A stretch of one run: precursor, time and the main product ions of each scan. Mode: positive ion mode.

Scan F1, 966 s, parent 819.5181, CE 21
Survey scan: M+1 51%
strong (>30%): 156.174 285.227 345.348 360.347 670.670

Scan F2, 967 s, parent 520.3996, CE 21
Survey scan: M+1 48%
strong (>30%): 62.887 64.977 83.110 124.977 152.026 320.305 330.947

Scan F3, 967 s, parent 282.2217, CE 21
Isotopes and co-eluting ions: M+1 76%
strong (>30%): 282.222
weak (<5%): 56.956 88.880 213.037

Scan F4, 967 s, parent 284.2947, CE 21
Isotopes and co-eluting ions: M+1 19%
strong (>30%): 284.295
weak (<5%): 284.056

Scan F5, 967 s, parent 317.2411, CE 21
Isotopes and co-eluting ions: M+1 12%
strong (>30%): 102.128 203.085
medium (5-30%): 158.869 203.181 307.134

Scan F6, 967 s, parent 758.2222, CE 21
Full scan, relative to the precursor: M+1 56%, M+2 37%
strong (>30%): 758.221
medium (5-30%): 149.045 221.085 225.043 239.096 281.051 299.062 341.017 355.070 359.028 415.037 429.088 503.106
weak (<5%): 110.881 142.136 184.074 327.760 424.279

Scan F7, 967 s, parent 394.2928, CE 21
strong (>30%): 71.086 80.111 82.041 109.126 149.023 150.027 151.029 162.885 209.118 227.236 234.926 284.244 345.121

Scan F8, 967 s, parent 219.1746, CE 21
strong (>30%): 219.174
weak (<5%): 178.913

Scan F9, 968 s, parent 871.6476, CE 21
strong (>30%): 209.201
medium (5-30%): 105.104 186.222 213.123 270.983 368.773 480.523 534.196 642.106

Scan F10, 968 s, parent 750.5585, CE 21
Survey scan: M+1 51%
strong (>30%): 88.112
medium (5-30%): 141.024 329.947 501.248 513.363

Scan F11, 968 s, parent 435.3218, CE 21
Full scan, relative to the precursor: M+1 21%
strong (>30%): 168.150 435.325
medium (5-30%): 60.932 147.042 157.858 244.907 278.213

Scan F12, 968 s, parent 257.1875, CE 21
strong (>30%): 257.188
weak (<5%): 88.076 122.164 195.013 196.005 218.934 230.159 249.013

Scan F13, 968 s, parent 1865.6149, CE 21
strong (>30%): 161.145 193.027 285.522 336.905 342.327 357.342 378.887 582.477 636.982 657.593 1093.862 1483.304

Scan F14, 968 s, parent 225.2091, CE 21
strong (>30%): 100.112 102.128
medium (5-30%): 88.112

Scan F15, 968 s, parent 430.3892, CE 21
strong (>30%): 158.964
medium (5-30%): 60.081 64.977 430.390
weak (<5%): 55.032 62.968 65.912 209.191 255.243 332.997

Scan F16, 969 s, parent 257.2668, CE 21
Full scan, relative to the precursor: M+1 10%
strong (>30%): 257.267
weak (<5%): 195.013 196.005 198.036 243.955

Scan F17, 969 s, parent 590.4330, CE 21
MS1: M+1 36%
strong (>30%): 102.128
medium (5-30%): 62.949 67.013 84.103 106.919 233.892 321.285 395.892 590.431

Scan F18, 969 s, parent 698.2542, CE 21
strong (>30%): 221.085 698.251
medium (5-30%): 82.894 102.128 117.924 135.106 216.126 239.094 242.260 249.100 250.106 295.104 300.090 320.176 362.250 588.382

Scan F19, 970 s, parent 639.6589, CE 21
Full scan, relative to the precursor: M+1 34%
strong (>30%): 102.128
medium (5-30%): 103.131 188.162 214.884 345.903 593.915 624.758 639.661

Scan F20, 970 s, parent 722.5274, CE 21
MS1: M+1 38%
strong (>30%): 607.390 663.454 722.526
medium (5-30%): 495.264 551.328
weak (<5%): 136.058 202.089 344.692 360.250 387.246 473.997 539.358 608.393 664.455

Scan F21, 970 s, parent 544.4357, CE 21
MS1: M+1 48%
strong (>30%): 64.978 203.070 227.084 307.772 361.808

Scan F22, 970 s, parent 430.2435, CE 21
strong (>30%): 158.964 430.242
medium (5-30%): 60.081 64.977
weak (<5%): 109.078 142.074 349.783

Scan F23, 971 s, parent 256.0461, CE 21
strong (>30%): 194.009 256.046
medium (5-30%): 88.076 125.107 157.079

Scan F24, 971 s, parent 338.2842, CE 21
strong (>30%): 256.263 338.286
medium (5-30%): 83.086 303.305 321.315

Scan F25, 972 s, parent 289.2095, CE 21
strong (>30%): 88.112
medium (5-30%): 67.970 81.110 85.946 193.247

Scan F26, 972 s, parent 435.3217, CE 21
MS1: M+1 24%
strong (>30%): 73.055 153.827 216.168 397.937

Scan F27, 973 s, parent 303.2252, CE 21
strong (>30%): 102.128
medium (5-30%): 64.086 88.112

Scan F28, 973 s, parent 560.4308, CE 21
strong (>30%): 64.977 158.964 170.154 200.845 250.754 251.118 268.729 442.367 450.802 452.148 518.449

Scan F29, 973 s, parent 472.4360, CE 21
strong (>30%): 80.887 102.128 159.163 165.866 358.735

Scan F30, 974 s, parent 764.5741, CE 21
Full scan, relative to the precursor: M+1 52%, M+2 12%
strong (>30%): 102.128 764.574

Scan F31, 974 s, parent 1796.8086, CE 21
strong (>30%): 183.679 183.827 354.589 355.566 643.526 888.745 1118.494 1617.897

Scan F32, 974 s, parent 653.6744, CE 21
strong (>30%): 88.112
medium (5-30%): 151.917 227.130 312.146 428.059 431.829 465.475 505.863 510.026 526.500 624.767

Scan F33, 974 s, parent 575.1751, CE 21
strong (>30%): 134.023 139.956 370.784 393.763 418.981

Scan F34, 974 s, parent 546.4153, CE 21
strong (>30%): 85.913 88.007 156.138 196.817 261.905 267.052 400.790 452.509
medium (5-30%): 73.092

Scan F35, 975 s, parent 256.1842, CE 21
strong (>30%): 256.184
weak (<5%): 88.076 125.107 194.009

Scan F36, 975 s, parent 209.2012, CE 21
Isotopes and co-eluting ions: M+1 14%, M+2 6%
strong (>30%): 209.201
weak (<5%): 149.023 167.034

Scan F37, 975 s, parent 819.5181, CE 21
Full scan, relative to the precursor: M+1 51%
strong (>30%): 106.063 156.175 175.971 245.884 330.195 438.343 708.434

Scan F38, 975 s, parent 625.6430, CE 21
strong (>30%): 88.112 513.255 569.317 625.639
medium (5-30%): 89.115 233.955 590.289

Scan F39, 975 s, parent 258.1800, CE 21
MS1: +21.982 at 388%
strong (>30%): 258.179
medium (5-30%): 196.005
weak (<5%): 184.017 237.847 252.986

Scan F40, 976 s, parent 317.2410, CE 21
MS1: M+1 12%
strong (>30%): 102.128
medium (5-30%): 58.079 95.030 145.910 246.294

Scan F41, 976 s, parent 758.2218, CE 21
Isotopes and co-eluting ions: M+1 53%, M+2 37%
strong (>30%): 149.045 184.074 221.084 281.050 299.061 300.062 355.070 359.029 360.029 416.038 429.092 504.107
medium (5-30%): 96.979 106.905 201.913 225.042 342.018

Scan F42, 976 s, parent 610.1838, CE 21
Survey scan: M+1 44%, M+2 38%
strong (>30%): 355.070 610.184
medium (5-30%): 80.065 141.000 222.747 239.093 376.148 414.377 415.037 537.533 566.488

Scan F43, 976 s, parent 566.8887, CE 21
strong (>30%): 158.964 281.296 282.279 283.283 300.310 309.326 310.310 311.313 327.337 328.340 430.859 430.913 497.997

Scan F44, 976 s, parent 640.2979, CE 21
strong (>30%): 102.128
medium (5-30%): 103.131 227.942 230.114 274.138 361.002 455.977 510.299

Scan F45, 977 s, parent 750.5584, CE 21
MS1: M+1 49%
strong (>30%): 88.112 750.558

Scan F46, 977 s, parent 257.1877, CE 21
strong (>30%): 257.188
weak (<5%): 104.008 195.013 196.006

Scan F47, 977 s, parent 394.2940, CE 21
strong (>30%): 90.905 136.945 141.928 149.024 151.028 195.122 209.118 354.051 394.298

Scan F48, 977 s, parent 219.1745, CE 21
strong (>30%): 219.174
weak (<5%): 182.170 183.918

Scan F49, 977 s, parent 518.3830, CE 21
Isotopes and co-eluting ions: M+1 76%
strong (>30%): 128.107
medium (5-30%): 250.271 288.735 412.490

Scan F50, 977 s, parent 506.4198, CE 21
strong (>30%): 56.984 109.143 116.107 195.923 284.869 421.074

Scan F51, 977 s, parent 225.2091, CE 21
strong (>30%): 100.112 102.128
medium (5-30%): 75.003 88.112

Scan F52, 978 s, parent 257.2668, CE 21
strong (>30%): 257.267
weak (<5%): 83.050 83.060 125.108 139.892 167.855 188.897 195.012 196.005

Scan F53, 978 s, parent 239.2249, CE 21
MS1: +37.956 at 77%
strong (>30%): 102.128
medium (5-30%): 50.054 85.103 99.974 193.141

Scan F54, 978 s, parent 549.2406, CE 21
strong (>30%): 89.123 96.030 238.280 331.257 413.268 446.361 500.828 531.012

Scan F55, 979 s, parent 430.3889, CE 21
strong (>30%): 158.964
medium (5-30%): 60.081 64.977 174.883 360.030 430.388
weak (<5%): 58.088 139.082 223.946 265.023 348.107

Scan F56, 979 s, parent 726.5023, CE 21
strong (>30%): 102.128 726.501
medium (5-30%): 352.882 438.525 459.282 554.785

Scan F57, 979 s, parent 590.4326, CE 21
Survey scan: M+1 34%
strong (>30%): 102.128 203.085 590.431
medium (5-30%): 63.988 105.960 131.987 154.064 157.150 202.066 247.099 371.104 393.189 403.013 496.893 535.831

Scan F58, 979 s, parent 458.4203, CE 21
strong (>30%): 88.112 171.930 370.079 391.065

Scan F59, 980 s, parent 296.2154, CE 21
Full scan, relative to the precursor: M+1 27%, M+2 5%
strong (>30%): 207.186 296.215
medium (5-30%): 125.107

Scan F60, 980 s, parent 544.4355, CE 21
strong (>30%): 68.067 86.887 136.888 154.159 160.821 167.994 224.020 382.870 453.001 537.638 538.865

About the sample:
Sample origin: Homo sapiens; human cytomegalovirus
Instrument: Thermo Orbitrap Exploris 240
Preparation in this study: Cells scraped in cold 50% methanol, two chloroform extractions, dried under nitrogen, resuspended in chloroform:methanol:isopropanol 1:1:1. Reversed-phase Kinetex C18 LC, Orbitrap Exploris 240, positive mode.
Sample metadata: treatment: HCMV infection with vehicle (water); method: positive mode, reversed phase C18; material: cultured primary fibroblast cells; strain: primary human foreskin fibroblasts (HFF); time: 72 hours post infection
Data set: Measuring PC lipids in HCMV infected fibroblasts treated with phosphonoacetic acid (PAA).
